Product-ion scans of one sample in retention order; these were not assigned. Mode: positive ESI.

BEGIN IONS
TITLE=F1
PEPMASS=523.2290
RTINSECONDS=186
355.1860 999
337.1790 929
307.1624 357
487.2337 312
238.0718 307
208.0610 302
212.1274 234
469.2307 174
373.1995 168
243.0884 162
370.1091 160
523.2321 142
307.1748 140
229.1606 127
308.1683 127
356.1970 121
257.1638 114
487.2483 106
END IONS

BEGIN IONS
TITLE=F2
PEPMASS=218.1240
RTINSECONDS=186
160.1143 999
121.0883 658
161.1165 302
176.1460 297
122.0955 197
145.0894 192
134.0982 170
174.1275 170
172.1085 142
218.1218 129
158.0988 125
190.1579 93
136.0735 92
200.1459 87
146.0988 86
203.0917 82
123.0837 78
145.0970 78
END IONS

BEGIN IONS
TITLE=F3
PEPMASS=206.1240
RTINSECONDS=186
148.1125 999
122.0992 911
121.0907 568
188.1450 371
122.0924 291
146.0954 135
120.0850 108
149.1154 97
135.1079 94
95.0650 88
188.1542 86
134.0971 77
134.1053 77
85.0652 76
158.0995 74
107.0734 73
67.0559 54
91.0552 53
END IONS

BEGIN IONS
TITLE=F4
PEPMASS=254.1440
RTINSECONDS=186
123.0808 999
123.0895 584
138.0979 414
138.0906 291
95.0878 276
119.0875 236
219.1349 230
122.1009 222
98.0663 208
109.0715 202
237.1654 175
159.1236 162
196.1307 145
172.1032 137
108.0835 134
117.0744 129
116.0696 128
139.1224 119
END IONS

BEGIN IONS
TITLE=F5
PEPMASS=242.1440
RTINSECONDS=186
112.1129 999
112.1242 173
113.0602 170
83.0897 145
84.0928 141
160.1129 112
83.0851 109
132.0697 105
67.0572 100
124.0717 97
139.0956 96
137.0658 87
184.1347 77
179.1266 76
81.0734 74
198.0759 74
84.0845 73
144.0870 71
END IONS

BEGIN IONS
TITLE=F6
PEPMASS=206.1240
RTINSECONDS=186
122.0969 999
148.1131 855
121.0888 564
188.1453 231
120.0812 177
107.0744 148
85.0674 122
149.1154 121
135.1048 112
134.1001 97
172.1166 91
95.0622 79
159.1019 69
165.1382 66
158.0972 64
106.0645 53
160.1098 53
85.0619 51
END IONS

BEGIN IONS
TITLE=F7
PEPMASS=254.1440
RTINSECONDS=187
123.0825 999
138.0926 327
122.0987 253
178.1333 250
109.0790 196
93.0069 182
116.0717 161
116.0775 147
109.0636 140
219.1402 135
100.0779 132
121.1063 126
119.0878 123
239.0812 123
176.1153 108
146.1060 106
110.0957 105
161.1004 101
END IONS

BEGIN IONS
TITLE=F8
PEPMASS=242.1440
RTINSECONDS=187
112.1125 999
95.0895 273
83.0850 259
162.0969 180
109.1068 155
113.0571 118
150.0928 96
91.0539 90
94.0736 86
119.0869 86
198.1313 81
140.0902 79
182.0912 76
200.1475 76
110.0770 72
83.0633 70
96.0825 70
158.0837 69
END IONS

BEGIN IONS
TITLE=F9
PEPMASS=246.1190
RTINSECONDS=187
228.1398 999
120.0821 596
121.0889 312
200.1435 136
213.1214 134
160.1169 133
229.1398 123
200.1520 119
159.1089 109
213.1110 100
185.1199 100
186.1369 97
172.1132 91
158.0934 90
77.0410 88
125.0598 86
159.1006 82
212.1091 75
END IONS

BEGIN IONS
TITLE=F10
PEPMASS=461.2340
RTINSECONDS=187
177.0969 999
360.2120 681
160.0697 432
443.2610 424
96.0548 270
193.1241 269
401.2571 218
360.2324 205
211.1326 164
159.0866 162
444.2324 146
248.1155 140
416.2415 140
160.0799 139
177.1121 136
76.0532 123
285.1744 121
81.0347 116
END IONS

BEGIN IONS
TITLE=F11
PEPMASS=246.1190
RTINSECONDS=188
228.1391 999
120.0809 801
121.0908 355
159.1051 338
172.1104 183
173.1207 165
200.1434 163
187.1272 152
122.0989 139
186.1277 135
212.1079 121
213.1147 117
229.1417 113
146.0961 109
160.1202 98
173.1141 84
145.0840 80
164.0736 77
END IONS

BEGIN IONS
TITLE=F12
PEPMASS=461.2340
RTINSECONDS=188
177.0988 999
160.0707 232
360.2079 175
299.1946 143
118.0503 136
157.1041 119
267.1617 115
444.2443 113
287.1438 112
193.1193 110
444.2683 105
444.1737 105
145.0586 100
443.2471 97
144.0731 96
160.0810 88
215.1122 79
365.1967 79
END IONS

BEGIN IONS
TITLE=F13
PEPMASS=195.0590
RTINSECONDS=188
138.0674 999
110.0703 304
110.0790 150
122.0973 129
95.0567 100
83.0606 99
181.0917 80
123.0438 71
91.0601 59
96.0549 48
109.0414 45
177.0624 45
109.0660 43
123.0530 42
79.0609 42
149.1059 41
135.0874 40
139.0744 37
END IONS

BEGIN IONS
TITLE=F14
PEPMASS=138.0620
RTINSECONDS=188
121.0888 999
120.0811 344
106.0648 157
79.0549 113
94.0667 55
122.0957 53
106.0709 44
77.0385 36
END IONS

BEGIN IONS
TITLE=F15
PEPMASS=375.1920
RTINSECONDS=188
274.1779 999
256.1645 832
357.2182 727
358.2116 351
177.0995 284
151.0959 231
192.1514 223
375.1970 212
130.0489 203
343.2063 201
130.0550 197
114.0540 196
166.1359 190
102.0614 186
120.0664 185
220.1518 183
286.0788 179
242.1604 168
END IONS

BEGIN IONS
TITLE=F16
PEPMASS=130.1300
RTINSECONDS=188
77.0402 999
103.0585 712
115.0619 568
103.0522 463
115.0533 410
128.0492 340
102.0490 264
128.0571 252
78.0407 138
94.0288 125
91.0489 122
83.9933 108
127.0617 85
104.0500 79
117.0684 72
115.0461 72
71.0271 69
116.0581 66
END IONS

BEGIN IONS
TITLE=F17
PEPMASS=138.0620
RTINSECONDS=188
121.0888 999
120.0811 377
106.0665 167
79.0558 98
94.0662 55
77.0379 52
122.0929 51
END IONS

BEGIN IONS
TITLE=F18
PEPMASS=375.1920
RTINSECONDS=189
357.2182 999
274.1743 635
256.1635 561
123.0780 424
375.1952 410
358.2214 346
256.1783 318
177.0980 298
358.1670 292
220.1487 289
116.0956 248
242.1552 236
330.2120 220
358.1978 212
160.0728 208
114.0656 205
97.0649 204
212.1207 204
END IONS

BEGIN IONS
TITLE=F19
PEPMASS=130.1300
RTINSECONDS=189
77.0373 999
103.0563 512
77.0430 466
103.0503 410
103.0643 276
115.0530 218
91.0554 215
104.0555 209
128.0542 204
116.0668 191
127.0496 160
128.0682 160
102.0484 153
78.0440 146
128.0628 145
104.0468 133
89.0436 99
105.0417 99
END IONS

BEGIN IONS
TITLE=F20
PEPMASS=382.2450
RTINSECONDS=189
100.1125 999
100.1181 236
145.0614 150
161.1040 139
364.2173 103
365.2161 92
206.1160 90
139.0768 77
346.1775 76
123.0885 72
308.6689 72
177.0981 71
123.0804 68
163.1113 65
107.0922 62
133.0863 61
83.0891 61
149.1050 61
END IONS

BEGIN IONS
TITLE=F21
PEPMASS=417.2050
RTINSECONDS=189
288.0891 999
132.0182 541
316.1890 529
177.0991 510
242.0854 450
242.0983 379
160.0703 378
130.0502 362
167.0763 338
224.0795 324
179.1181 288
119.0946 251
145.0648 250
196.0845 226
141.0695 222
121.0630 220
270.0775 212
256.1529 211
END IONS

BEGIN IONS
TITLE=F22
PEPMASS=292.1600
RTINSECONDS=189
122.0972 999
164.1043 887
274.1778 788
246.1520 470
162.1289 390
111.0865 375
186.1298 372
138.0625 296
274.1449 295
190.1633 267
210.0801 248
138.0542 246
152.1089 241
148.1112 238
162.0942 229
121.0874 222
154.0964 222
247.1780 220
END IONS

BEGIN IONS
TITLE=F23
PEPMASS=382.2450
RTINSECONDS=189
100.1107 999
100.1191 679
365.1880 312
365.2121 282
263.1414 258
110.0744 254
208.0989 243
116.0723 232
341.1899 197
272.1710 191
339.2068 189
247.1059 184
206.1161 180
167.1092 178
160.0706 176
265.1329 175
136.0761 171
215.1141 170
END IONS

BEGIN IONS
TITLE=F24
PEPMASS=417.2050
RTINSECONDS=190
288.0924 999
316.1835 487
177.0984 487
224.0776 377
242.0840 326
417.2053 312
121.0653 276
218.1073 195
160.0737 174
269.1866 165
130.0489 157
298.1462 154
145.0599 140
130.0574 125
129.0564 121
147.0773 119
400.1494 118
188.0414 116
END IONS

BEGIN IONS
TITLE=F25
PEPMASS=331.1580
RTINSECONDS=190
85.0654 999
121.0779 964
107.0862 718
134.0977 450
135.0993 380
132.0796 358
110.0625 314
232.1363 290
230.1393 284
120.0802 273
125.0937 263
250.1112 253
314.1691 246
228.1002 244
314.1520 241
124.0823 239
314.2026 221
240.1434 220
END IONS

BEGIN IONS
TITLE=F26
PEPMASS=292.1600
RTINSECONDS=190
122.0983 999
162.1315 805
164.1064 703
160.1119 631
274.1477 608
246.1509 601
121.0919 595
111.0806 571
256.1724 468
204.1374 428
192.0709 422
105.0684 401
232.1327 390
138.0601 380
174.1239 362
150.0924 336
292.1578 333
164.0814 321
END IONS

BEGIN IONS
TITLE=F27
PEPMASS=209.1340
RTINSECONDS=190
109.0760 999
127.0860 872
83.0608 265
128.0868 97
122.0944 74
122.0615 56
130.0606 52
127.0530 50
107.0667 49
138.0940 44
148.1153 43
144.0802 42
174.1263 39
81.0463 37
82.0629 37
110.0789 36
81.0736 35
94.0661 33
END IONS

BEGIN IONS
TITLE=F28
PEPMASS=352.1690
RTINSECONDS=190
251.1518 999
233.1410 569
151.0631 487
193.1322 162
234.1481 137
193.1413 134
109.0627 112
136.0535 87
218.1327 70
252.1513 69
292.1612 67
124.0803 64
335.2020 60
334.2089 57
252.1615 50
194.1374 49
334.1880 48
234.1395 48
END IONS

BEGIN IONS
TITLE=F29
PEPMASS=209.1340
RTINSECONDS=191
109.0764 999
127.0865 837
83.0610 138
83.0672 74
121.0883 63
110.0812 52
82.0670 48
164.1266 44
166.0337 41
152.1064 41
94.0640 37
91.0540 36
83.0897 35
132.0747 35
135.0820 34
149.1093 31
110.0718 30
150.1353 29
END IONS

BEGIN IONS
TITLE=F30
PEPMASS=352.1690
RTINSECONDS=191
251.1524 999
233.1416 588
151.0616 414
193.1343 214
352.1727 178
109.0664 177
234.1479 121
205.1256 86
124.0782 80
218.1283 76
136.0498 75
111.0617 73
191.1257 73
122.1017 62
335.2033 62
219.1249 60
145.0611 57
123.0870 57
END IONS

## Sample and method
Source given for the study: cover crops
Preparation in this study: Root exudates analyzed by UPLC coupled to Xevo G2-XS Q-TOF mass spectrometer in fast DDA mode.
Sample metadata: material: root exudate
Data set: CoverCrop RootExudates LCMS/MS DDA
Keywords: cover crops
